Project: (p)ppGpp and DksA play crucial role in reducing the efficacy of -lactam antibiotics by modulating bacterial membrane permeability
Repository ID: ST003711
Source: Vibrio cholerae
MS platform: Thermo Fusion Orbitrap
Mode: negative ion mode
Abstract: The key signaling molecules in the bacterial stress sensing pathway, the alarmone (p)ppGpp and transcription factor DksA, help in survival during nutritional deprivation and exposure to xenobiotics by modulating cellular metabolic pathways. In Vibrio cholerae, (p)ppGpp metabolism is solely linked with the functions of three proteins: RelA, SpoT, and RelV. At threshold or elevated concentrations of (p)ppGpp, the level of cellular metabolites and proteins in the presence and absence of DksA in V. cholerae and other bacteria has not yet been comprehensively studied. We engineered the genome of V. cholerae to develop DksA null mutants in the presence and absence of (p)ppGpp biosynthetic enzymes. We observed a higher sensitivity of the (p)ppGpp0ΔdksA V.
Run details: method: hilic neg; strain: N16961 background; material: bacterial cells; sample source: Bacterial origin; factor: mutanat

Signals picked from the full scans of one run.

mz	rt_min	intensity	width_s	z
286.890	18.82	2.2e4	637	-
352.945	18.82	9.3e3	268	-
309.171	18.82	4.9e3	88	-
159.103	18.85	1.0e4	172	-
123.009	18.85	5.9e3	64	-
134.943	18.88	2.2e4	7	-
119.024	18.88	1.4e4	7	-
202.028	18.88	9.8e3	14	-
155.009	18.88	6.7e3	14	-
157.015	18.88	6.4e3	27	-
173.118	18.91	6.6e3	67	-
141.056	18.91	6.2e3	16	-
115.040	18.94	4.6e4	7	-
143.071	18.97	4.2e4	69	1
134.047	18.97	3.6e4	16	-
131.071	18.97	1.3e4	251	-
72.993	19.00	1.6e4	42	-
124.040	19.00	1.3e4	307	-
408.912	19.03	1.4e4	596	-
99.009	19.03	8.5e3	515	-
662.767	19.03	5.1e3	48	-
438.868	19.03	5.1e3	19	-
127.015	19.06	7.8e3	146	-
112.999	19.09	5.8e3	253	-
378.904	19.09	5.5e3	12	-
135.031	19.09	5.0e3	99	-
98.967	19.12	4.6e4	30	-
83.025	19.12	3.0e4	18	-
87.009	19.12	1.6e4	60	-
148.061	19.12	6.8e3	87	-
115.040	19.15	4.5e4	56	-
310.935	19.15	2.6e4	605	-
180.840	19.15	6.4e3	65	-
173.082	19.15	4.9e3	39	-
137.035	19.20	1.2e4	78	-
129.056	19.23	5.1e4	25	-
269.212	19.23	2.2e4	720	1
199.134	19.23	1.1e4	267	-
228.008	19.23	5.8e3	120	-
98.025	19.26	3.8e4	44	-
167.987	19.26	5.1e3	44	-
330.898	19.29	5.2e3	362	-
624.746	19.29	5.1e3	21	-
328.901	19.32	9.5e3	465	-
265.148	19.35	5.1e4	12	1
100.004	19.35	1.1e4	247	-
169.875	19.35	8.2e3	90	-
460.915	19.35	7.8e3	169	-
84.009	19.38	2.1e4	46	-
169.877	19.38	2.1e4	81	-
309.175	19.38	1.3e4	9	-
178.843	19.38	9.7e3	101	-
86.025	19.38	9.2e3	63	-
395.130	19.38	8.0e3	7	-
99.020	19.38	7.9e3	46	-
295.228	19.38	5.9e3	16	-
134.894	19.41	4.7e4	33	-
297.244	19.41	1.6e4	21	-
271.228	19.41	7.5e3	28	-
232.979	19.41	7.4e3	171	-
353.201	19.41	7.3e3	11	-
421.227	19.41	6.1e3	9	-
309.153	19.41	5.7e3	7	-
438.868	19.41	5.1e3	18	-
558.892	19.41	5.0e3	106	-
293.180	19.44	3.1e4	9	-
160.911	19.44	2.9e4	62	-
167.877	19.44	2.0e4	164	-
409.146	19.44	1.7e4	7	-
156.001	19.44	8.8e3	235	-
385.101	19.44	8.7e3	7	-
202.960	19.44	7.8e3	108	-
187.098	19.44	7.1e3	159	-
158.912	19.47	3.2e4	63	-
241.217	19.47	3.0e4	11	1
267.233	19.47	1.6e4	9	-
423.162	19.47	1.3e4	9	-
113.035	19.47	1.2e4	32	-
110.036	19.47	8.4e3	53	-
337.206	19.47	6.7e3	7	-
112.040	19.47	6.6e3	58	-
129.030	19.47	5.7e3	109	-
269.249	19.50	5.0e4	11	1
228.005	19.50	1.4e4	162	-
125.035	19.50	1.4e4	58	-
299.259	19.50	9.1e3	14	-
224.166	19.53	2.4e4	117	-
95.025	19.53	1.3e4	111	-
168.981	19.53	1.2e4	51	-
136.051	19.53	1.2e4	27	-
240.916	19.53	9.6e3	51	-
362.938	19.53	9.2e3	104	-
122.036	19.53	8.6e3	37	-
152.046	19.53	7.2e3	37	-
215.033	19.53	6.1e3	90	-
534.848	19.53	6.0e3	60	-
208.994	19.53	5.8e3	39	-
83.025	19.56	5.1e4	39	-
109.041	19.56	3.5e4	23	-
234.150	19.56	3.0e4	9	-
352.213	19.56	3.0e4	11	1
328.169	19.56	1.9e4	14	1
97.041	19.56	1.5e4	27	-
311.296	19.56	1.3e4	12	-
108.020	19.56	7.6e3	40	-
82.030	19.56	6.6e3	32	-
235.122	19.56	6.4e3	14	-
139.051	19.56	5.7e3	53	-
114.936	19.56	5.7e3	48	-
164.046	19.56	5.0e3	30	-
292.192	19.56	4.9e3	7	-
106.041	19.59	3.9e4	37	-
220.971	19.59	3.8e4	318	-
118.041	19.59	1.3e4	32	-
337.311	19.59	1.2e4	11	-
171.068	19.59	1.1e4	9	-
244.961	19.59	1.0e4	115	-
172.063	19.59	9.4e3	27	-
148.051	19.59	9.4e3	20	-
107.025	19.59	8.5e3	28	-
666.060	19.59	6.7e3	9	-
178.062	19.59	6.4e3	58	-
127.076	19.59	5.9e3	136	-
124.051	19.59	5.6e3	44	-
144.057	19.59	5.5e3	20	-
91.030	19.62	2.6e4	73	-
467.244	19.62	2.2e4	9	1
222.968	19.62	1.6e4	92	-
157.052	19.62	1.2e4	20	-
120.057	19.62	8.8e3	41	-
221.155	19.62	7.8e3	16	-
338.894	19.62	7.7e3	90	-
123.020	19.62	7.3e3	48	-
436.871	19.62	6.7e3	162	-
206.155	19.62	6.4e3	11	-
175.063	19.62	4.9e3	16	-
92.025	19.65	1.2e4	51	-
148.026	19.65	9.1e3	20	-
229.002	19.65	8.7e3	95	-
134.036	19.65	8.3e3	28	-
154.947	19.65	7.8e3	88	-
130.041	19.65	7.4e3	44	-
123.056	19.65	7.0e3	67	-
78.919	19.65	6.3e3	170	-
108.021	19.65	5.2e3	25	-
221.971	19.65	4.9e3	58	-
167.983	19.68	1.5e4	258	-
394.859	19.68	1.3e4	97	-
380.889	19.68	1.3e4	12	-
414.359	19.68	1.1e4	9	-
164.021	19.68	7.6e3	76	-
372.988	19.68	7.0e3	50	-
121.041	19.68	5.7e3	35	-
422.960	19.68	5.4e3	33	-
280.938	19.68	5.3e3	44	-
144.045	19.68	5.2e3	48	-
167.119	19.68	5.0e3	20	-
406.949	19.70	1.2e4	12	-
420.965	19.70	7.3e3	11	-
416.848	19.70	7.3e3	11	-
132.057	19.70	7.2e3	64	-
408.947	19.70	7.0e3	32	-
125.899	19.70	6.8e3	71	-
414.850	19.70	5.9e3	30	-
404.952	19.70	5.8e3	12	-
384.883	19.70	5.6e3	16	-
344.931	19.70	5.4e3	43	-
394.905	19.70	5.0e3	16	-
123.902	19.73	2.1e4	34	-
440.911	19.73	6.1e3	11	-
409.311	19.73	6.1e3	11	-
158.127	19.73	5.3e3	50	-
173.957	19.73	5.0e3	138	-
125.900	19.76	8.4e3	34	-
442.908	19.76	5.7e3	16	-
326.111	19.76	5.5e3	122	-
172.958	19.79	3.3e4	458	-
459.327	19.79	2.2e4	14	1
80.917	19.79	8.7e3	90	-
194.906	19.79	8.3e3	55	-
350.870	19.82	1.4e4	92	-
254.891	19.82	9.0e3	97	-
196.994	19.85	1.5e4	87	-
519.348	19.85	6.5e3	18	-
179.038	19.88	3.8e4	163	-
370.833	19.88	1.8e4	711	-
564.707	19.88	7.0e3	48	-
189.089	19.88	5.5e3	51	-
213.150	19.88	5.2e3	48	-
458.800	19.91	7.6e3	161	-
160.968	19.91	7.1e3	80	-
492.837	19.91	5.9e3	53	-
101.024	19.94	2.9e4	51	-
236.919	19.94	1.8e4	87	-
85.029	19.94	5.6e3	66	-
492.772	19.94	5.1e3	62	-
270.859	19.97	4.4e4	136	-
134.926	19.97	3.0e4	25	-
256.882	19.97	1.0e4	83	-
136.991	19.97	6.8e3	138	-
214.871	19.97	6.4e3	82	-
524.772	19.97	6.4e3	85	-
582.735	19.97	5.4e3	28	-
588.751	19.97	5.3e3	48	-
252.893	20.00	3.4e4	83	-
135.895	20.00	1.1e4	80	-
444.823	20.00	6.5e3	85	-
396.839	20.00	6.1e3	90	-
310.851	20.03	1.6e4	96	-
354.859	20.03	1.2e4	53	-
336.837	20.03	6.7e3	87	-
157.052	20.03	6.7e3	119	-
296.882	20.06	2.0e4	82	-
424.802	20.06	1.1e4	76	-
318.864	20.06	1.1e4	73	-
506.805	20.06	8.0e3	46	-
460.797	20.06	7.3e3	78	-
540.746	20.06	7.1e3	69	-
638.723	20.06	5.6e3	37	-
566.769	20.06	5.4e3	44	-
230.924	20.09	7.6e3	250	-
484.759	20.09	7.5e3	73	-
416.841	20.09	6.7e3	50	-
92.933	20.09	6.3e3	23	-
566.704	20.09	5.9e3	80	-
522.779	20.12	6.7e3	46	-
336.888	20.12	5.0e3	51	-
272.856	20.15	1.9e4	129	-
370.815	20.15	1.9e4	90	-
328.823	20.15	1.4e4	89	-
426.801	20.15	8.4e3	41	-
392.797	20.15	8.3e3	55	-
616.675	20.15	5.5e3	44	-
334.838	20.18	2.3e4	73	-
506.748	20.18	9.2e3	71	-
434.795	20.18	6.3e3	37	-
354.841	20.18	5.3e3	69	-
298.881	20.18	5.3e3	74	-
158.970	20.21	5.5e4	87	-
426.794	20.21	9.6e3	71	-
378.886	20.21	5.4e3	81	-
346.789	20.24	2.3e4	128	-
94.980	20.24	2.0e4	154	-
508.746	20.24	7.3e3	76	-
542.725	20.24	5.2e3	69	-
414.851	20.24	5.0e3	9	-
326.825	20.27	2.2e4	97	-
408.828	20.27	9.6e3	80	-
432.815	20.27	9.4e3	55	-
360.312	20.30	4.9e4	9	1
136.892	20.30	2.6e4	105	-
346.297	20.30	9.8e3	7	-
384.784	20.30	9.7e3	66	-
468.792	20.30	7.2e3	92	-
344.791	20.32	2.5e4	122	-
410.826	20.32	6.4e3	80	-
98.967	20.35	5.3e4	154	-
542.743	20.35	9.2e3	73	-
108.021	20.35	6.4e3	44	-
298.862	20.35	5.8e3	60	-
160.949	20.38	2.1e4	78	-
159.965	20.38	2.0e4	117	-
466.730	20.38	7.4e3	97	-
470.790	20.38	5.1e3	41	-
368.753	20.38	5.1e3	18	-
238.859	20.41	9.2e3	80	-
482.761	20.41	7.2e3	83	-
544.722	20.41	6.0e3	60	-
408.771	20.44	1.3e4	83	-
312.791	20.44	1.1e4	78	-
372.813	20.44	8.9e3	97	-
117.955	20.44	8.8e3	122	-
386.724	20.44	6.7e3	78	-
336.818	20.44	6.4e3	57	-
236.861	20.47	4.0e4	85	-
444.766	20.47	1.5e4	112	-
116.959	20.47	1.4e4	78	-
294.820	20.47	8.1e3	78	-
490.774	20.47	7.3e3	82	-
225.186	20.47	5.5e3	179	-
348.786	20.50	9.8e3	90	-
444.748	20.50	5.4e3	122	-
394.795	20.50	5.0e3	78	-
328.817	20.53	1.6e4	115	-
212.874	20.53	1.5e4	83	-
136.923	20.53	1.3e4	124	-
410.769	20.53	1.0e4	58	-
312.849	20.53	7.8e3	113	-
386.781	20.53	7.3e3	89	-
542.660	20.53	6.2e3	83	-
476.687	20.53	5.7e3	30	-
428.792	20.56	9.1e3	106	-
582.678	20.56	6.4e3	66	-
468.727	20.56	6.2e3	82	-
446.763	20.56	5.5e3	108	-
220.887	20.59	1.3e4	78	-
484.701	20.59	8.2e3	57	-
121.039	20.59	5.0e3	37	-
114.980	20.62	4.9e4	80	-
139.023	20.62	2.5e4	73	-
310.794	20.62	1.7e4	89	-
212.957	20.62	8.2e3	66	-
460.714	20.62	7.1e3	48	-
118.918	20.62	6.5e3	126	-
196.983	20.62	6.1e3	34	-
230.840	20.65	1.9e4	122	-
232.837	20.65	1.5e4	97	-
402.756	20.65	9.7e3	73	-
502.724	20.65	7.9e3	101	-
238.911	20.65	4.9e3	14	-
400.758	20.68	1.2e4	82	-
446.745	20.71	5.8e3	80	-
458.717	20.71	5.6e3	69	-
418.781	20.71	5.6e3	80	-
580.681	20.71	5.1e3	23	-
442.768	20.74	1.7e4	80	-
346.771	20.74	1.3e4	55	-
520.678	20.74	8.1e3	12	-
173.551	20.74	6.0e3	12	-
372.794	20.74	5.9e3	90	-
500.727	20.74	5.7e3	51	-
228.848	20.77	3.2e4	101	-
90.936	20.77	1.9e4	117	-
304.778	20.77	1.3e4	99	-
274.836	20.77	9.0e3	92	-
498.735	20.77	7.9e3	108	-
436.753	20.77	7.7e3	99	-
482.704	20.77	7.2e3	97	-
352.213	20.77	7.1e3	18	-
164.021	20.77	6.7e3	57	-
458.659	20.77	6.0e3	74	-
556.694	20.77	5.1e3	16	-
132.900	20.77	5.1e3	89	-
134.926	20.80	3.9e4	117	-
248.811	20.80	3.0e4	103	-
272.838	20.80	2.0e4	92	-
230.845	20.80	1.5e4	89	-
169.877	20.80	1.1e4	28	-
518.698	20.80	1.0e4	101	-
108.021	20.80	5.3e3	14	-
304.773	20.83	1.4e4	105	-
348.768	20.83	1.1e4	73	-
330.815	20.86	1.3e4	124	-
378.711	20.86	9.8e3	44	-
288.804	20.86	9.0e3	90	-
267.233	20.86	5.0e3	20	-
94.925	20.89	3.1e4	44	-
302.781	20.89	1.7e4	97	-
496.633	20.89	6.9e3	83	-
520.696	20.89	5.8e3	76	-
136.941	20.89	5.4e3	105	-
212.075	20.89	4.9e3	30	-
338.775	20.92	1.1e4	151	-
516.701	20.92	7.1e3	90	-
306.776	20.92	5.0e3	64	-
161.945	20.95	1.3e4	135	-
492.657	20.95	8.1e3	106	-
384.727	20.95	6.7e3	92	-
476.689	20.95	6.4e3	23	-
550.619	20.95	5.9e3	53	-
418.326	20.95	5.7e3	66	-
670.522	20.95	5.5e3	18	-
518.615	20.95	5.4e3	50	-
250.809	20.97	9.3e3	71	-
496.651	20.97	8.7e3	101	-
450.646	20.97	5.9e3	78	-
362.737	20.97	5.8e3	66	-
406.745	20.97	5.3e3	99	-
470.667	20.97	5.0e3	66	-
246.814	21.00	3.9e4	124	-
494.654	21.00	1.1e4	94	-
404.747	21.00	1.0e4	62	-
398.731	21.00	5.8e3	117	-
692.522	21.00	5.1e3	34	-
420.779	21.03	6.9e3	50	-
558.633	21.03	6.4e3	97	-
360.739	21.03	5.9e3	66	-
460.657	21.06	6.7e3	71	-
520.678	21.06	6.2e3	48	-
420.721	21.09	1.6e4	117	-
422.719	21.09	1.0e4	97	-
376.713	21.09	7.8e3	97	-
434.755	21.09	7.7e3	94	-
382.700	21.09	6.9e3	80	-
134.944	21.09	5.5e3	57	-
452.637	21.09	5.0e3	12	-
324.742	21.12	1.6e4	101	-
478.679	21.12	7.8e3	83	-
474.690	21.12	6.3e3	90	-
498.631	21.12	5.3e3	83	-
592.548	21.12	5.2e3	27	-
161.045	21.12	4.9e3	18	-
127.001	21.15	3.4e4	140	-
206.879	21.15	5.6e3	124	-
320.747	21.18	2.8e4	106	-
396.734	21.18	8.5e3	128	-
322.801	21.18	7.2e3	158	-
111.020	21.21	4.2e4	12	-
474.604	21.21	7.8e3	99	-
480.677	21.21	6.7e3	105	-
